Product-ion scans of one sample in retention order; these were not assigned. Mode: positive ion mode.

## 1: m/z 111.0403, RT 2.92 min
(79.0166 30) / (87.0063 32) / (88.0218 100) / (97.0287 37) / (99.0093 38)

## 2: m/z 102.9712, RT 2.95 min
(81.5253 22) / (84.9605 100) / (88.0233 12) / (99.5307 18) / (102.9683 14)

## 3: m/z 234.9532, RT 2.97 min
(115.0076 10) / (184.9355 17) / (189.0410 7) / (198.9375 17) / (207.0530 8) / (208.9283 10) / (209.0695 5) / (216.9449 33) / (219.0568 32) / (234.9535 100)

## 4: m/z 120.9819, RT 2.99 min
(84.9608 100) / (102.0118 4) / (102.9709 64) / (120.9825 49)

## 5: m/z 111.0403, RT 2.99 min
(79.0178 34) / (88.0245 52) / (91.0268 66) / (92.9843 40) / (97.0288 100) / (98.0267 42) / (99.0133 19)

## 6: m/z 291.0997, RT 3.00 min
(137.0593 36) / (157.0829 100) / (215.9027 53) / (250.9362 32) / (252.0839 37) / (261.0657 33) / (263.9305 53) / (272.8857 44) / (288.9266 32) / (289.1213 43)

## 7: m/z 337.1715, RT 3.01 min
(89.0612 5) / (133.0882 7) / (189.0432 5) / (218.0981 4) / (233.0700 5) / (251.0816 4) / (277.0971 5) / (315.1555 7) / (315.6614 4) / (337.1704 100)

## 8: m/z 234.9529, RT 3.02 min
(133.0176 9) / (180.9172 21) / (198.9297 37) / (202.9485 17) / (211.9365 14) / (211.9568 9) / (212.8945 8) / (216.9406 19) / (225.0631 10) / (234.9549 100)

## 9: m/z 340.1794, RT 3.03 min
(89.0599 4) / (133.0867 4) / (188.0960 3) / (219.0805 4) / (251.9696 4) / (293.8721 3) / (337.6712 6) / (338.1746 4) / (338.6750 4) / (340.1772 100)

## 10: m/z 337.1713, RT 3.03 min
(133.0854 11) / (174.0696 4) / (227.1106 5) / (233.0742 5) / (277.0810 7) / (277.0980 9) / (315.1570 19) / (317.9596 5) / (321.1191 7) / (337.1697 100)

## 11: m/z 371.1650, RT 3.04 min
(133.0903 81) / (239.1667 45) / (251.0736 49) / (277.0960 54) / (320.8798 48) / (329.8985 46) / (348.1637 100) / (348.1921 49) / (348.6667 51) / (354.8955 76)

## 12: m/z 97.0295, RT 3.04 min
(78.9949 100)

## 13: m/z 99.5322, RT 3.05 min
(79.0171 38) / (88.0239 41) / (97.0310 100)

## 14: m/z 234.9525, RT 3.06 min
(168.0754 15) / (191.0623 13) / (198.9362 23) / (209.0697 8) / (211.1005 10) / (216.9389 12) / (217.0414 18) / (219.0598 8) / (225.0745 13) / (234.9516 100)

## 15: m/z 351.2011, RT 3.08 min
(89.0608 100) / (133.0863 74) / (166.0889 20) / (175.0979 18) / (177.1116 45) / (210.1176 22) / (283.1803 32) / (310.0859 60) / (319.0952 22) / (328.0955 22)

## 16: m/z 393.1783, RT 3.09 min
(189.0446 15) / (207.0530 13) / (233.0666 8) / (251.0806 16) / (277.0957 14) / (321.1261 8) / (326.1487 7) / (370.1742 100) / (370.6744 40) / (371.1812 8)

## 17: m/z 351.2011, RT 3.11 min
(89.0594 100) / (102.0900 64) / (166.0941 86) / (167.0721 65) / (221.1357 58) / (262.9192 86) / (265.9027 62) / (296.8571 60) / (347.2448 62) / (349.1796 73)

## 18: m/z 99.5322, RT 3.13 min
(79.0206 30) / (81.2320 3) / (88.0254 35) / (99.5306 100)

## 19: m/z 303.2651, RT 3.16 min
(181.0533 4) / (184.1710 100) / (234.1062 5) / (268.9193 5) / (301.1514 5) / (303.2631 39)

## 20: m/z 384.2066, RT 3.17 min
(89.0600 93) / (133.0868 100) / (175.0972 11) / (177.1115 30) / (178.1142 12) / (239.1460 11) / (335.8697 12) / (381.7013 13) / (382.1933 26) / (384.2061 93)

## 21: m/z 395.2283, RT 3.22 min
(89.0611 54) / (131.0717 14) / (133.0869 100) / (144.0762 26) / (166.0890 36) / (177.1139 54) / (188.1042 14) / (283.1742 26) / (393.2026 16) / (395.2268 23)

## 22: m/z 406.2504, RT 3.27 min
(89.0602 81) / (133.0866 100) / (155.1006 17) / (177.1125 55) / (178.1100 9) / (200.1314 9) / (243.1514 13) / (283.1819 9) / (357.8195 11) / (388.9011 22)

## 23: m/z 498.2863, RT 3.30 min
(89.0607 91) / (101.0602 27) / (133.0874 100) / (151.0419 36) / (177.1134 69) / (393.2122 36) / (437.2348 32) / (481.2550 37) / (493.2571 30) / (498.2814 46)

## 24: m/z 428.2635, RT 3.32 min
(89.0844 28) / (133.1227 100) / (155.1441 8) / (177.1583 48) / (178.1571 9) / (221.1980 16) / (245.9352 7) / (283.2548 12) / (361.9525 8) / (397.3456 8)

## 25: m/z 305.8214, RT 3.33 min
(152.0957 47) / (189.0940 47) / (233.1312 45) / (240.1866 100) / (251.1502 96) / (265.9539 54) / (277.1604 57) / (282.9864 70) / (284.2144 61) / (288.9637 52)

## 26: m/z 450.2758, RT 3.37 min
(87.0674 24) / (89.0832 100) / (102.0941 13) / (133.1216 86) / (177.1568 67) / (178.1630 18) / (195.1775 14) / (199.1778 16) / (265.2309 14) / (327.2876 18)

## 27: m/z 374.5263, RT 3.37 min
(133.1225 53) / (189.0894 65) / (207.1079 76) / (233.1308 100) / (251.1456 72) / (255.1849 52) / (262.1901 45) / (263.1480 45) / (277.1692 73) / (365.2731 45)

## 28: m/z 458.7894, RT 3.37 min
(89.0836 75) / (133.1224 100) / (144.1158 17) / (177.1591 28) / (210.1753 11) / (221.1950 15) / (305.2395 16) / (379.1970 12) / (379.9470 14) / (450.3912 17)

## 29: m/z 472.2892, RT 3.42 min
(89.0612 56) / (133.0872 100) / (134.0888 18) / (177.1104 28) / (199.1250 27) / (221.1450 14) / (243.1469 13) / (327.1952 15) / (355.1694 13) / (439.1863 15)

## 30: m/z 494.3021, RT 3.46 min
(124.0861 21) / (131.0706 34) / (133.0880 100) / (177.1156 61) / (219.1225 34) / (221.1443 22) / (243.1463 25) / (283.1814 32) / (353.2258 25) / (446.8557 25)

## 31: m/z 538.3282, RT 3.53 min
(89.0613 50) / (117.0921 9) / (131.0712 7) / (133.0874 100) / (177.1127 63) / (221.1389 34) / (243.1523 10) / (265.1644 9) / (283.1729 14) / (327.2050 11)

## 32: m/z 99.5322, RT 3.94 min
(79.0172 31) / (87.0060 13) / (88.0235 100) / (89.0211 18) / (96.1212 9) / (97.0287 61)

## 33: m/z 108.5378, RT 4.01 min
(79.0197 42) / (88.0226 51) / (90.9487 14) / (97.0292 100) / (99.0125 27) / (106.0325 28)

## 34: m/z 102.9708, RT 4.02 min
(82.0208 19) / (84.9587 100) / (85.9826 19) / (102.9708 36)

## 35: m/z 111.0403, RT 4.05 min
(79.0179 93) / (87.0029 72) / (88.0239 100) / (90.0765 7) / (99.0148 36) / (100.0301 31) / (100.1088 13) / (102.0383 41) / (108.0153 32) / (109.0286 28)

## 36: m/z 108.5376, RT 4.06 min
(87.0046 70) / (88.0235 100) / (89.0063 35) / (89.9609 19) / (91.0273 53) / (96.0062 25) / (97.0282 62) / (105.0155 24)

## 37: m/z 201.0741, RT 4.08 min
(146.9659 6) / (158.9688 4) / (159.9666 4) / (164.1514 4) / (176.9791 7) / (178.9713 5) / (180.0178 7) / (199.0658 7) / (201.0736 100)

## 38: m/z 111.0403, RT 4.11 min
(74.9730 11) / (79.0187 58) / (88.0237 100) / (91.0297 14) / (94.0292 10) / (96.0118 19) / (97.0299 82) / (99.0102 15) / (100.0334 14) / (102.0375 9)

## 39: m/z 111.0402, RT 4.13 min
(79.0183 38) / (87.0058 49) / (90.0204 9) / (97.0271 100) / (99.0121 28) / (100.0306 18)

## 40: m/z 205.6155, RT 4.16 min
(143.0570 32) / (153.0834 25) / (171.0231 25) / (185.1033 61) / (185.1231 34) / (188.9697 63) / (190.1214 25) / (193.0382 25) / (194.1044 100) / (203.1110 87)

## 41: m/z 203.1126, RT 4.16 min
(91.0543 64) / (143.0702 28) / (152.0867 68) / (164.0576 29) / (167.9992 89) / (182.9831 52) / (184.9677 100) / (185.1003 68) / (186.9720 52) / (197.0877 22)

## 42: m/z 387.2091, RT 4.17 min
(269.1151 14) / (287.1128 14) / (292.9039 10) / (296.8591 13) / (316.8475 10) / (351.1888 15) / (368.8841 16) / (369.1921 18) / (370.8824 19) / (387.2047 100)

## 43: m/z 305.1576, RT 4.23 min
(138.0630 6) / (177.1195 10) / (208.1083 4) / (231.0531 6) / (240.8730 5) / (243.8616 4) / (269.1992 6) / (288.9243 5) / (303.1368 9) / (305.1578 100)

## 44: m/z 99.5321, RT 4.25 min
(79.0187 100) / (87.0032 38) / (88.0215 83) / (91.0277 25) / (97.0273 88)

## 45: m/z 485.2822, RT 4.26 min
(103.0763 25) / (117.0897 18) / (133.0884 19) / (177.1126 14) / (277.0939 10) / (311.9123 12) / (464.8820 14) / (465.8759 10) / (482.7760 11) / (485.2839 100)

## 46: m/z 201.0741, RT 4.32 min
(136.9418 3) / (176.9803 3) / (181.9719 5) / (183.9412 5) / (184.9685 3) / (201.0732 100)

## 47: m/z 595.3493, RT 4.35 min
(89.0587 7) / (103.0725 6) / (133.0873 5) / (177.1103 3) / (274.8895 3) / (385.2512 3) / (551.2750 3) / (592.3330 7) / (592.8594 6) / (595.3487 100)

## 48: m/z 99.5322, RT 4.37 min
(79.0180 34) / (80.9977 10) / (87.0042 12) / (88.0236 100) / (97.0290 57)

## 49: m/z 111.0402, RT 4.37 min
(88.0242 68) / (91.0278 38) / (96.0104 80) / (99.0132 100) / (100.0438 44) / (104.0381 53) / (109.0411 16)

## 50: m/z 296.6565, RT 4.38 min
(190.9633 14) / (208.0920 12) / (230.1174 17) / (239.1243 22) / (240.1254 15) / (240.2314 69) / (241.2347 15) / (246.9847 16) / (248.1297 32) / (276.1413 100)

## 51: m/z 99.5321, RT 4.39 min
(79.0187 100) / (88.0247 77) / (89.0212 19) / (97.0311 82)

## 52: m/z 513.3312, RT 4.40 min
(240.2319 100) / (241.2360 10) / (242.2310 6) / (247.9341 9) / (274.1123 8) / (327.1428 5) / (459.0111 6) / (499.0069 6) / (508.0021 8) / (513.3313 52)

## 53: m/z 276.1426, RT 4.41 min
(196.9971 64) / (213.9194 52) / (216.9483 45) / (237.0294 42) / (240.2362 98) / (248.1304 44) / (248.9384 60) / (252.9681 64) / (257.9706 100) / (261.0188 46)

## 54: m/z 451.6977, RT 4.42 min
(205.0026 11) / (275.0067 11) / (293.0158 9) / (349.0181 11) / (431.1790 28) / (431.6836 12) / (440.1884 100) / (440.6922 45) / (441.1884 15) / (448.7731 8)

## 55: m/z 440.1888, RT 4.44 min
(116.9881 11) / (147.1019 14) / (175.1095 13) / (232.9952 20) / (240.2360 19) / (285.1892 11) / (420.3761 10) / (421.9307 13) / (431.6786 16) / (440.1864 100)

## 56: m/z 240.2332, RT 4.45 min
(123.0807 6) / (170.9671 6) / (183.1893 7) / (194.9099 11) / (197.8877 6) / (211.9606 6) / (212.9192 12) / (230.1288 8) / (230.9319 13) / (240.2327 100)

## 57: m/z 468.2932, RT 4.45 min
(103.0761 39) / (133.0873 100) / (147.1044 25) / (177.1140 44) / (322.8831 40) / (345.0620 25) / (360.8709 30) / (432.8835 26) / (451.2737 26) / (465.9254 40)

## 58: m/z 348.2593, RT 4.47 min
(102.0929 32) / (184.1696 68) / (185.1693 15) / (212.2028 100) / (213.2042 19) / (330.3930 12) / (332.8836 9) / (333.2975 9) / (346.3055 8) / (348.2596 16)

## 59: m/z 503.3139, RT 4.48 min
(89.0658 43) / (103.0784 100) / (147.1025 42) / (148.1089 45) / (161.1178 82) / (177.1128 39) / (199.0930 38) / (320.8926 38) / (352.2896 38) / (455.0616 42)

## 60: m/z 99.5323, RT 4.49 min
(89.5085 69) / (97.0317 100)

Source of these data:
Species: Homo sapiens
Mass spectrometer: maXis
Material: facial skin swab
Extract: ethanol-water 1:1
Clinical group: healthy
Method: C18 reverse phase, ESI positive, maXis
Study: Shiseido skin samples
